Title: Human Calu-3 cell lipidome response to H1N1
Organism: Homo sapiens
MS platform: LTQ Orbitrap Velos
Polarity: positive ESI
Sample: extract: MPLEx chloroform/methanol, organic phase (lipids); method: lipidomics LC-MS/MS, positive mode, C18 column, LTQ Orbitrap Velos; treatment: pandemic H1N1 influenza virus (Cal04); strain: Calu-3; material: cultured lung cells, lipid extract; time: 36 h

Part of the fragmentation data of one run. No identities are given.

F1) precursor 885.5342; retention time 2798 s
Strong: 283.0147 184.0705. Medium: 284.0180 285.0182. Weak: 95.0841 265.0048 203.0497 603.5129 219.1706 185.0741 121.0997 124.9983 602.5144 109.0995 107.0839 110.1046 464.1862 122.1016 135.1157 614.1482 107.8598 625.5054.

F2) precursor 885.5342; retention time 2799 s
Strong: 625.6309 283.0644. Medium: 603.6110 284.0897 624.5634 601.6057 285.0425 868.0989. Weak: 623.6914 602.6390 723.7178 867.0391 183.9891 643.7671 449.1488 642.6682 604.4211 626.3445 798.6992 855.2972 667.4574 700.6462.

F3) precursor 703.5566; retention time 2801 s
Strong: 183.9691. Medium: 184.9784 685.5975. Weak: 185.9769 644.5168 643.4759 686.5859.

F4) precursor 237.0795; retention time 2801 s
Strong: 195.0332 116.9665. Medium: 134.9767. Weak: 237.0799 152.9871.

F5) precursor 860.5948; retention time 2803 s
Strong: 842.6484 518.4906 676.1678 677.6357 773.8749 604.5338 377.6514 828.1284. Medium: 737.7626 515.2216 577.6820 600.6443 824.9248 642.4921 536.5928 802.6375 801.7220 608.4607 653.5577 776.4762 712.2806 531.3488.

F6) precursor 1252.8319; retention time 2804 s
Strong: 1235.1989 1235.9249 1193.8015 1161.6061. Medium: 807.7366 871.8412 826.5117 1222.7933 886.3295 941.5380 1210.5525 1236.5350.

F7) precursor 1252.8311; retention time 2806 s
Strong: 1234.6626 1112.7036 454.1599 962.4028 1178.7720. Medium: 1135.4060 1090.0295 1221.0717 1044.7146.

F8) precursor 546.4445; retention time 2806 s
Strong: 100.1107. Medium: 133.0838 291.2264. Weak: 121.0634 247.2021 165.0877 209.1124 221.9612 177.1092 254.8047 147.0778 184.2350 270.9839.

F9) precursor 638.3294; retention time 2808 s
Strong: 184.0703 582.2360. Medium: 185.0741 526.1749 514.4537 186.0746 581.2326. Weak: 203.1427 184.8117 205.2309 311.2951 328.9671 119.0254 433.8539 156.1147.

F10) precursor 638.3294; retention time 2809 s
Strong: 582.2750. Medium: 621.3925 581.2977. Weak: 620.5325 184.1410 185.1180 526.2225 583.3185 186.0607 593.4621 603.6848 283.3387 351.3322 357.4022 594.4897 596.2443 608.4175 564.4324 548.6776 463.4951 602.7134 492.3441.

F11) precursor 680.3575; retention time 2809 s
Strong: 184.0704. Medium: 185.0740 186.0748.

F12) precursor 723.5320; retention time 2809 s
Strong: 540.4671. Medium: 664.4578 146.9797. Weak: 184.0706 500.4753 723.5350 518.4856.
